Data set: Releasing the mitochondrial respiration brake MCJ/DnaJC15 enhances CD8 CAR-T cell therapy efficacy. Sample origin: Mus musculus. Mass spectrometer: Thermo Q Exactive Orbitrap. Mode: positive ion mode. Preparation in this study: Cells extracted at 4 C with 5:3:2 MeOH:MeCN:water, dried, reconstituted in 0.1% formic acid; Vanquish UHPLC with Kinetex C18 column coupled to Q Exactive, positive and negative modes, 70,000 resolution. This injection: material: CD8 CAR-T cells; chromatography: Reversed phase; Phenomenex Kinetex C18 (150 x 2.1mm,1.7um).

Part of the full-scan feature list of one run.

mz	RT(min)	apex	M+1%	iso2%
200.991	4.60	4.5e4	-	-
67.996	4.60	3.9e4	-	-
357.448	4.60	3.6e4	-	-
119.029	4.61	4.7e4	-	-
112.520	4.61	6.7e4	-	-
159.969	4.62	7.2e5	-	-
102.013	4.62	1.1e5	-	-
98.510	4.62	8.0e4	-	-
172.996	4.62	3.7e4	-	-
99.014	4.63	7.0e5	-	-
130.967	4.63	6.0e5	-	-
100.510	4.64	5.3e5	-	-
158.965	4.64	3.8e4	-	-
98.514	4.65	9.1e4	-	-
77.001	4.65	3.8e4	-	-
98.016	4.65	4.3e4	-	-
112.520	4.66	4.9e4	-	-
158.957	4.66	3.6e4	-	-
78.999	4.66	4.2e4	-	-
99.014	4.67	7.6e5	-	-
99.011	4.69	9.9e4	-	-
335.933	4.70	4.0e4	-	-
119.029	4.72	5.0e4	-	-
101.012	4.72	4.4e4	-	-
111.020	4.73	1.0e6	-	-
172.996	4.73	4.4e4	-	-
251.201	4.73	3.7e4	-	-
90.507	4.74	5.6e5	-	-
83.039	4.74	4.9e4	-	-
90.507	4.75	5.1e5	-	-
122.019	4.75	3.4e5	-	-
132.004	4.76	9.9e5	-	-
91.025	4.76	3.6e4	-	-
119.029	4.76	4.9e4	-	-
91.028	4.78	2.1e5	-	-
83.039	4.78	5.4e4	-	-
111.020	4.80	9.5e5	-	-
90.507	4.81	5.8e5	-	-
99.014	4.81	5.8e5	-	-
138.480	4.82	3.7e4	-	-
158.964	4.83	8.1e4	-	-
78.999	4.86	3.7e4	-	-
91.009	4.87	4.9e4	-	-
81.520	4.88	6.7e4	-	-
158.958	4.88	5.5e4	-	-
204.089	4.88	3.9e4	-	-
202.078	4.89	8.4e5	-	-
329.930	4.89	3.6e4	-	-
330.984	4.91	3.6e4	-	-
99.513	4.92	1.0e6	-	-
